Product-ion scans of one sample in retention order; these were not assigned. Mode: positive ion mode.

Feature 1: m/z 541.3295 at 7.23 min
x = [539.3197,485.2617,104.1047,541.3258,339.2904,486.2671,184.0710,146.9807]
y = [10000,2383,874,778,504,501,454,239]

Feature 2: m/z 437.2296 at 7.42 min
x = [337.1774,437.2310,338.1806,393.2411,369.1868]
y = [10000,7124,3252,1088,436]

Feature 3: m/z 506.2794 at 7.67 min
x = [335.1900,281.1414,353.2061,142.0566]
y = [10000,4314,4214,3960]

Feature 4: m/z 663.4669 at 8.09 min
x = [663.4648,622.0271,184.0746,89.0607,365.1065]
y = [10000,437,329,133,129]

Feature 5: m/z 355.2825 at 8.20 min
x = [355.2835,335.1908]
y = [10000,1334]

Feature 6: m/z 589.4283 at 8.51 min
x = [589.4307,411.3623,412.3637,587.5469,184.0730]
y = [10000,4316,1501,922,669]

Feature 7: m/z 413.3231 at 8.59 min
x = [413.3241,337.2049,338.2058,355.2116]
y = [10000,2468,1344,467]

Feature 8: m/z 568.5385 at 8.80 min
x = [568.5395,170.1530,171.1516,282.2821,310.3111]
y = [10000,5327,690,673,511]

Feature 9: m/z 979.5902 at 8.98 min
x = [979.5958,575.4972,337.2734,699.3491,615.5064,616.4980,617.5176,683.3689,261.2221]
y = [10000,210,201,197,128,127,126,121,111]

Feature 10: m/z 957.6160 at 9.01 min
x = [337.2730,335.2578,615.4986,261.2194,616.5033,597.4835,338.2757,336.2596,598.4859,353.2722,243.2085,263.2346,259.2064,333.2438,262.2242,339.2942,523.4551,149.1372]
y = [10000,7939,7583,3618,2925,2487,2023,1656,1400,794,778,718,703,563,555,503,451,439]

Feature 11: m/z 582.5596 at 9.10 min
x = [582.5575,184.1690,184.0713,185.1736,203.0573,580.5293,565.5397,382.3632]
y = [10000,4001,1249,1141,534,470,397,392]

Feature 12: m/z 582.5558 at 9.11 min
x = [582.5571,184.1702,184.0719,185.1754,382.3667,182.1580,558.0109,565.5389]
y = [10000,6685,753,575,453,436,432,393]

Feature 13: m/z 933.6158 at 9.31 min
x = [313.2731,335.2577,261.2209,591.4990,573.4852,314.2756,336.2625,574.4961,592.5055,262.2259,353.2718,243.2112,305.9803,239.2411,337.2650,95.0837,317.2516,149.1306]
y = [10000,7642,3772,3018,2462,2274,2238,1063,927,847,845,779,479,434,430,401,394,340]

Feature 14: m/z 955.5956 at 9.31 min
x = [955.5971,277.2156,613.4791,699.3571,351.2538,337.2731,313.2773,184.0715]
y = [10000,976,866,621,554,515,338,330]

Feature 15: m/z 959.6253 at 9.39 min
x = [339.2883,335.2584,617.5120,261.2206,599.5003,956.5942,336.2591,340.2936,618.5216,955.5983,600.5059,262.2234,337.2711,265.2533,957.6083,243.2119,619.5270,149.1369]
y = [10000,9248,4812,4575,3083,2325,2177,1932,1681,1641,1101,1015,961,869,866,765,701,587]

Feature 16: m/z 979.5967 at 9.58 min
x = [979.5947,699.3569,306.2785,262.2249,353.2674,354.2723,261.2203,575.4999,308.2963,184.0745,135.1168,304.2623,576.5148,365.1000]
y = [10000,209,176,165,165,144,135,109,76,72,67,62,59,57]

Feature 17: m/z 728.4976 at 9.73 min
x = [728.4977,184.0716,361.2738,362.2773]
y = [10000,1841,659,411]

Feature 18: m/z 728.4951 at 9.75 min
x = [728.4941,184.0747,361.2733,339.2918,337.0992,447.2930,362.2745,337.2755]
y = [10000,2766,912,685,549,549,534,433]

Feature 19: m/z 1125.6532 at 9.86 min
x = [1125.6543,337.2736,338.2784,618.5139,845.4085,617.5087,339.2813,600.5093,163.0569,619.5244,599.4981,846.4166,335.2618,847.4237,127.0368,261.2215]
y = [10000,536,278,206,195,184,142,141,120,98,81,73,70,70,63,61]

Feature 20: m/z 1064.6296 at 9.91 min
x = [599.5031,600.5063,818.5336,220.0363,601.5087,819.5305,466.1273,1064.6283,152.0707,820.5369,250.0468,1028.6121,263.2364,268.0587,448.1179,430.1118,286.0708,1046.6167]
y = [10000,4004,1168,1035,884,755,519,415,321,321,292,289,275,273,267,234,218,218]

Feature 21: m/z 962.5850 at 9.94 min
x = [962.5889,681.3455,683.3629,682.3458,684.3647,799.5320]
y = [10000,621,436,174,170,142]

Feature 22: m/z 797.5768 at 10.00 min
x = [184.0736,736.5312,339.2896,261.2220,737.5338,335.2571,633.5052,634.5121,794.5591,185.0742,336.2604,340.3023,243.2115,617.4480,795.5510,135.1150,86.0975]
y = [10000,2228,2152,1364,1108,1051,952,526,438,369,366,297,264,249,243,237,228]

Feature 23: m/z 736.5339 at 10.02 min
x = [736.5352,306.2794,307.2804,184.0746,337.2769,308.2923,306.2244,338.2779,120.9676]
y = [10000,3586,545,356,331,293,201,125,105]

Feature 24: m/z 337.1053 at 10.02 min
x = [88.0756,337.1075]
y = [10000,2808]

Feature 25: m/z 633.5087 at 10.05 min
x = [633.5078,439.3801,411.3506,261.2197,365.1010,355.2868,461.3610,211.2033,149.1304,383.3158,489.3723,184.0709,83.0841,405.2961]
y = [10000,1294,1287,1186,764,637,637,631,593,587,549,543,517,505]

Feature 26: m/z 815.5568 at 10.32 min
x = [184.0729,815.5593,185.0745,813.5136,447.2921,389.2509,505.3344,813.6921,563.3770,117.0910,632.5629,679.4701,337.1030]
y = [10000,6724,721,487,412,405,396,363,308,294,264,239,217]

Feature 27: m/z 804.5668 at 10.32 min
x = [184.0730,633.5057,634.5086,157.1039,621.4230,563.3793,447.2961,175.1329,117.0895,505.3257,795.5440,233.1727,679.4553,331.2133,389.2478,185.0744,186.1243,622.4289]
y = [10000,3103,1559,968,801,768,710,692,685,667,620,609,591,580,547,511,486,435]

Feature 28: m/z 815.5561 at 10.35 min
x = [184.0732,815.5576,185.0773,813.6879,505.3362,389.2595,233.1747,813.5195,117.0894]
y = [10000,6489,863,388,331,249,247,224,217]

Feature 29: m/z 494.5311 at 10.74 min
x = [494.5307,187.0359,270.3125,408.7895,300.7533]
y = [10000,1145,334,334,262]

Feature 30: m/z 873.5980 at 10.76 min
x = [873.6000,575.5051,576.5051,795.5481,220.0321,244.1653,621.4155,737.4935,389.2481,679.4606,577.5156,117.0918,601.5121,563.3770,794.5375,188.0895,633.4911,634.5115]
y = [10000,6299,1881,496,450,436,410,384,352,341,329,326,297,291,286,274,268,266]

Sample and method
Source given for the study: food metagenome
Instrument: maXis
Sample: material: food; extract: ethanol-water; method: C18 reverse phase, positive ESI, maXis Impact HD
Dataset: GFOP - Food - Plate1-26;28
Repository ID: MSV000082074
